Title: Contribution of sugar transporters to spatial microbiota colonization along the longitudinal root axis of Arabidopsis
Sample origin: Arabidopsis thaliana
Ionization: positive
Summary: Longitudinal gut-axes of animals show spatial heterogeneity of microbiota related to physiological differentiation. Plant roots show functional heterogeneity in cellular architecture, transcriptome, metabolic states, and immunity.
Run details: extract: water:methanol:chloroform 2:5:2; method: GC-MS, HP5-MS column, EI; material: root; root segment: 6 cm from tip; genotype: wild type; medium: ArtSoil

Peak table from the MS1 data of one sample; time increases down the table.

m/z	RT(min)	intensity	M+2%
192.990	21.98	3.8e3	-
133.014	21.98	7.0e3	-
218.093	21.98	3.6e3	-
327.022	22.03	8.6e3	-
354.157	22.03	3.4e3	-
326.960	22.04	8.5e3	-
503.093	22.04	2.4e4	35
295.095	22.04	1.5e4	21
266.997	22.04	1.2e4	-
342.010	22.04	1.1e4	-
415.026	22.04	9.5e3	-
369.111	22.04	9.3e3	21
400.977	22.04	8.3e3	-
324.980	22.04	6.9e3	-
577.110	22.04	3.5e3	47
417.031	22.04	3.5e3	-
279.065	22.04	3.3e3	-
284.043	22.04	3.2e3	-
403.011	22.04	3.1e3	-
328.020	22.04	3.0e3	-
343.014	22.04	6.9e3	-
432.074	22.04	5.6e3	9
225.037	22.04	3.6e3	-
207.155	22.04	3.5e3	-
398.997	22.04	3.5e3	-
339.033	22.04	3.2e3	-
401.974	22.04	3.1e3	-
327.959	22.04	2.9e3	-
265.013	22.05	6.8e3	-
248.982	22.06	4.8e3	-
365.155	22.07	3.2e3	-
191.086	22.07	2.4e4	11
319.149	22.07	1.9e4	15
129.034	22.07	1.7e4	-
331.148	22.07	1.6e4	-
117.034	22.07	1.3e4	14
103.054	22.07	1.3e4	-
205.098	22.07	1.0e4	-
131.034	22.07	8.9e3	-
157.065	22.07	8.9e3	-
133.044	22.07	8.6e3	-
229.102	22.07	8.5e3	-
245.107	22.07	6.7e3	-
155.081	22.07	6.5e3	-
332.151	22.07	6.2e3	-
305.133	22.07	5.9e3	-
143.050	22.07	5.8e3	-
203.086	22.07	4.9e3	-
230.106	22.07	4.2e3	-
333.153	22.07	3.9e3	-
130.066	22.07	3.6e3	-
206.096	22.07	3.4e3	-
241.101	22.07	3.0e3	-
204.094	22.08	2.3e4	-
129.068	22.08	2.2e4	-
189.067	22.08	1.1e4	-
231.087	22.08	6.5e3	-
450.198	22.08	5.6e3	-
89.039	22.08	4.1e3	-
69.029	22.08	4.0e3	-
118.996	22.08	3.6e3	-
451.201	22.08	3.4e3	-
232.089	22.08	3.3e3	-
227.122	22.08	3.1e3	-
345.123	22.08	3.1e3	-
133.011	22.08	1.3e4	-
192.992	22.08	3.8e3	-
257.095	22.08	3.5e3	-
105.066	22.08	4.0e3	-
255.011	22.09	3.1e3	-
131.033	22.10	7.5e3	-
197.072	22.10	2.9e3	-
133.016	22.12	7.3e3	-
343.027	22.15	3.3e3	-
156.003	22.15	3.0e3	-
255.011	22.16	3.1e3	-
327.015	22.17	8.7e3	-
133.043	22.17	3.4e3	-
127.021	22.17	3.1e3	-
217.084	22.18	1.2e4	-
133.013	22.20	7.1e3	-
467.449	22.20	6.6e3	-
343.021	22.20	3.9e3	-
203.084	22.20	3.4e3	-
329.023	22.20	2.9e3	-
218.105	22.21	8.0e3	-
217.083	22.22	1.1e4	-
218.096	22.26	3.2e3	-
328.022	22.26	3.0e3	-
255.011	22.28	3.2e3	-
192.992	22.28	3.9e3	-
133.014	22.29	7.0e3	-
218.092	22.31	2.9e3	-
544.414	22.32	4.1e3	-
328.018	22.33	2.9e3	-
219.081	22.33	3.7e3	-
197.072	22.35	3.0e3	-
118.997	22.36	3.3e3	-
217.083	22.44	9.7e3	-
346.077	22.44	3.2e3	-
